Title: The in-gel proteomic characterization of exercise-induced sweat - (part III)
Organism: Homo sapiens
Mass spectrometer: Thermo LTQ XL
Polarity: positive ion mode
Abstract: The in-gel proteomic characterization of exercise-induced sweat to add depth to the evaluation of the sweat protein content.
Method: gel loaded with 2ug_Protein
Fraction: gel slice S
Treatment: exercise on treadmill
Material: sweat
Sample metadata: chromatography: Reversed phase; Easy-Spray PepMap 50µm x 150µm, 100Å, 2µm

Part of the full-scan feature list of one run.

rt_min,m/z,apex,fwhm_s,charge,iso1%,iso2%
10.97,612.889,6.5e2,111,-,-,-
10.97,631.912,6.3e2,183,-,-,-
11.11,457.870,5.5e3,285,-,-,-
11.11,459.915,3.0e3,260,-,-,-
11.11,481.897,2.4e3,255,-,-,-
11.11,649.785,1.2e3,239,-,-,-
11.11,652.862,1.2e3,198,-,-,-
11.11,628.854,1.1e3,97,-,-,-
11.11,741.842,7.7e2,232,-,-,-
11.11,603.824,6.4e2,96,-,-,-
11.24,448.876,1.1e4,275,-,-,-
11.24,469.864,3.9e3,255,-,-,-
11.24,570.878,3.3e3,262,-,-,-
11.24,399.873,3.3e3,270,-,-,-
11.24,361.889,2.1e3,255,-,-,-
11.24,471.986,1.5e3,223,-,-,-
11.24,738.767,1.3e3,231,-,-,-
11.38,553.853,8.8e3,479,-,-,-
11.38,596.921,1.1e3,97,-,-,-
11.38,679.916,1.1e3,232,-,-,-
11.38,508.852,6.6e2,136,-,-,-
11.51,584.850,6.0e3,254,-,-,-
11.51,373.882,2.2e3,247,-,-,-
11.51,368.889,1.7e3,247,-,-,-
11.51,555.837,1.5e3,32,-,-,-
11.65,430.871,4.9e3,87,-,-,-
11.65,596.845,4.8e3,158,-,-,-
11.65,566.846,2.3e3,48,-,-,-
11.65,452.862,2.1e3,57,-,-,-
11.65,463.893,1.8e3,40,-,-,-
11.65,456.895,1.4e3,65,-,-,-
11.77,730.801,4.3e3,70,-,-,-
11.90,457.894,1.3e4,349,-,-,-
11.90,595.877,9.0e3,287,-,-,-
11.90,521.864,3.4e3,31,-,-,-
11.90,369.940,2.8e3,46,-,-,-
12.03,581.918,1.3e4,216,-,-,-
12.03,714.855,9.9e3,157,-,-,-
12.03,576.885,9.0e3,158,-,-,-
12.03,570.825,7.9e3,273,-,-,-
